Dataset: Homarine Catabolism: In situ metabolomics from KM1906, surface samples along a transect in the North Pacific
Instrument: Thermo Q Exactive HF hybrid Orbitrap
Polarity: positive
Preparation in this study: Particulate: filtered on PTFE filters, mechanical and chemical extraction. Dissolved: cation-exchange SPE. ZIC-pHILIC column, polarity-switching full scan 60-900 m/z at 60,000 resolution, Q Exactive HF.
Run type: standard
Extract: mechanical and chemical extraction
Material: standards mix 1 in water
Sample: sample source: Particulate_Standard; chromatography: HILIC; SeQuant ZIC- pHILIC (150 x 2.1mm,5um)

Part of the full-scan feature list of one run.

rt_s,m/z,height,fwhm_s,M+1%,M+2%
251,114.092,5.4e5,9,-,-
251,115.123,2.9e5,334,-,-
251,100.076,2.9e5,287,-,-
251,367.094,2.3e5,33,-,-
251,131.118,2.1e5,220,-,-
251,130.159,2.0e5,108,-,-
252,193.002,2.0e5,352,-,-
252,95.025,1.8e5,572,-,-
252,343.296,1.2e5,16,-,-
254,276.196,9.1e5,740,-,-
254,272.970,1.1e5,192,-,-
259,139.988,1.7e5,212,-,-
259,274.274,1.2e5,371,-,-
260,89.108,1.4e5,42,-,-
263,92.037,1.0e6,8,-,-
264,83.061,1.2e6,255,-,-
264,241.155,1.2e5,455,-,-
265,88.076,7.7e5,7,-,-
265,87.092,2.9e5,185,-,-
267,492.324,1.2e5,230,-,-
267,114.092,6.2e5,33,-,-
267,228.196,2.5e5,773,-,-
268,234.159,1.2e6,43,-,-
268,85.029,6.3e5,48,-,-
268,266.124,2.4e5,37,-,-
268,277.199,1.8e5,618,-,-
268,256.264,1.1e5,109,-,-
270,92.037,1.2e6,33,7,-
270,111.092,5.4e5,45,13,-
270,81.045,1.6e5,176,-,-
271,60.065,1.6e5,24,-,-
272,156.138,1.6e5,410,-,-
272,231.238,1.4e5,29,-,-
273,75.100,1.5e5,159,-,-
274,96.081,4.7e5,139,-,-
274,233.076,1.4e5,30,-,-
275,232.154,1.3e8,46,12,-
275,102.092,2.2e5,231,-,-
275,358.201,1.3e5,56,-,-
277,207.124,6.9e5,505,-,-
